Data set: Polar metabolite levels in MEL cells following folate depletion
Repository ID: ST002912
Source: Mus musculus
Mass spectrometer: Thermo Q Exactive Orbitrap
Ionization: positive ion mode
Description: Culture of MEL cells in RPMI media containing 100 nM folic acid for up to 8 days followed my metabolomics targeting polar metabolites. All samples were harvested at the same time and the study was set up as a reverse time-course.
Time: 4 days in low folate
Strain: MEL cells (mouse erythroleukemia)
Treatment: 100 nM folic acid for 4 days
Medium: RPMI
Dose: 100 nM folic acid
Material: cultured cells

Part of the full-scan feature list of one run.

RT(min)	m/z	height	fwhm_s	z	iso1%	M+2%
5.00	335.192	1.8e5	22	-	-	-
5.00	648.462	9.0e4	52	-	-	-
5.00	425.931	8.8e4	6	-	-	-
5.00	216.124	8.4e4	10	-	-	-
5.00	261.121	8.1e4	12	-	-	-
5.00	302.232	7.9e4	30	-	-	-
5.00	184.097	7.3e4	7	-	-	-
5.00	100.076	7.2e4	6	-	-	-
5.00	252.109	7.1e4	4	-	-	-
5.00	257.150	6.6e4	4	-	-	-
5.00	242.223	6.2e4	7	-	-	-
5.00	172.097	6.1e4	6	-	-	-
5.00	187.126	5.8e4	6	-	-	-
5.00	413.374	5.7e4	6	-	-	-
5.00	347.954	5.5e4	4	-	-	-
5.00	264.144	5.5e4	4	-	-	-
5.05	238.180	6.7e4	26	-	-	-
5.07	253.117	3.7e5	22	-	-	-
5.07	269.135	1.3e5	20	-	-	-
5.07	155.081	7.1e4	20	-	-	-
5.07	339.180	6.6e4	28	-	-	-
5.07	156.138	6.4e4	25	-	-	-
5.07	730.537	6.2e4	16	-	-	-
5.07	193.134	5.9e4	12	-	-	-
5.07	86.060	5.5e4	19	-	-	-
5.07	168.123	5.5e4	10	-	-	-
5.10	73.076	2.8e5	4	-	-	-
5.10	112.087	2.8e5	6	-	-	-
5.10	140.082	2.5e5	6	-	-	-
5.10	166.097	1.5e5	49	-	-	-
5.10	122.071	1.4e5	6	-	-	-
5.10	153.051	8.1e4	26	-	-	-
5.10	125.107	7.6e4	135	-	-	-
5.10	300.216	7.1e4	9	-	-	-
5.10	253.979	5.3e4	13	-	-	-
5.15	212.149	7.4e4	19	-	-	-
5.15	70.065	6.5e4	39	-	-	-
5.15	168.065	5.7e4	18	-	-	-
5.17	180.102	7.4e4	46	-	-	-
5.17	200.092	6.2e4	15	-	-	-
